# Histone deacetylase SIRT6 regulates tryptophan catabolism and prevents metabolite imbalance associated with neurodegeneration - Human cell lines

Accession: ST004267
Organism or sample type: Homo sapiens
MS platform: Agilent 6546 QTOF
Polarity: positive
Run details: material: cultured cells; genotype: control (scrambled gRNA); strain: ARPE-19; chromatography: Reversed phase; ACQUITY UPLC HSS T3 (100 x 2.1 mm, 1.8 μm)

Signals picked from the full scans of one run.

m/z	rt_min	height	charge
176.992	3.63	1.9e4	-
231.074	3.65	3.5e4	-
98.919	3.65	2.3e4	-
276.935	3.65	2.1e4	-
123.055	3.67	1.1e5	-
573.947	3.67	9.5e4	-
231.083	3.67	7.9e4	-
182.079	3.67	7.1e4	-
243.074	3.67	5.0e4	-
160.097	3.67	4.0e4	-
256.820	3.67	3.1e4	-
653.888	3.67	2.6e4	-
265.056	3.67	2.4e4	-
228.120	3.67	2.3e4	-
206.138	3.67	2.2e4	-
314.779	3.67	1.7e4	-
234.079	3.69	4.6e4	-
254.823	3.69	2.4e4	-
187.094	3.71	6.3e4	-
255.131	3.71	5.0e4	-
401.188	3.71	3.5e4	-
180.063	3.71	3.3e4	-
399.173	3.73	6.2e4	-
380.128	3.73	1.6e4	-
563.132	3.75	1.0e5	1
280.055	3.75	7.0e4	1
724.283	3.75	6.8e4	-
746.266	3.75	5.5e4	-
499.164	3.75	4.9e4	-
749.094	3.75	4.8e4	1
793.058	3.75	4.7e4	1
621.090	3.75	4.7e4	-
780.024	3.75	4.5e4	1
452.259	3.75	3.8e4	-
425.165	3.75	3.4e4	-
142.060	3.75	3.3e4	-
437.957	3.75	3.1e4	-
804.224	3.75	3.0e4	-
385.196	3.75	3.0e4	-
202.107	3.75	3.0e4	-
183.062	3.75	2.9e4	-
815.039	3.75	2.8e4	1
474.241	3.75	2.4e4	-
480.198	3.75	2.1e4	-
316.031	3.75	2.1e4	-
102.091	3.75	2.0e4	-
679.049	3.75	1.9e4	-
681.046	3.75	1.7e4	-
312.129	3.75	1.7e4	-
837.022	3.75	1.7e4	-
579.105	3.75	1.6e4	-
379.998	3.77	7.8e4	1
771.076	3.77	7.4e4	1
59.049	3.77	5.9e4	-
477.182	3.77	5.4e4	1
335.181	3.77	3.6e4	-
150.049	3.77	3.3e4	-
338.014	3.77	3.3e4	-
623.088	3.77	3.1e4	-
802.005	3.77	2.9e4	1
521.147	3.77	2.9e4	-
277.128	3.77	2.9e4	-
117.091	3.77	2.8e4	-
158.035	3.77	2.7e4	-
135.101	3.77	2.6e4	-
332.069	3.77	2.4e4	-
186.149	3.77	2.0e4	-
279.191	3.77	1.9e4	-
264.092	3.79	3.8e4	-
439.954	3.79	3.3e4	-
288.191	3.79	1.9e4	-
497.912	3.79	1.8e4	-
359.178	3.82	1.3e5	1
384.114	3.82	1.2e5	1
209.128	3.84	6.8e4	1
211.105	3.84	2.6e4	-
406.096	3.84	2.5e4	-
460.193	3.86	6.7e4	-
230.600	3.86	3.0e4	2
459.185	3.86	1.9e4	-
184.169	3.88	8.3e4	1
197.128	3.88	6.2e4	1
186.019	3.90	1.4e5	-
174.149	3.90	8.8e4	1
164.037	3.90	6.9e4	-
241.115	3.90	5.3e4	-
233.095	3.90	2.5e4	-
128.143	3.90	1.9e4	-
201.993	3.90	1.9e4	-
184.096	3.90	1.8e4	-
208.001	3.90	1.8e4	-
571.048	3.92	2.6e4	1
424.163	3.92	2.0e4	2
82.945	3.94	1.3e5	-
527.084	3.94	9.3e4	1
549.066	3.94	5.0e4	1
274.164	3.96	2.7e4	-
101.059	3.96	2.4e4	-
261.144	3.98	1.2e5	1
283.126	3.98	2.4e4	-
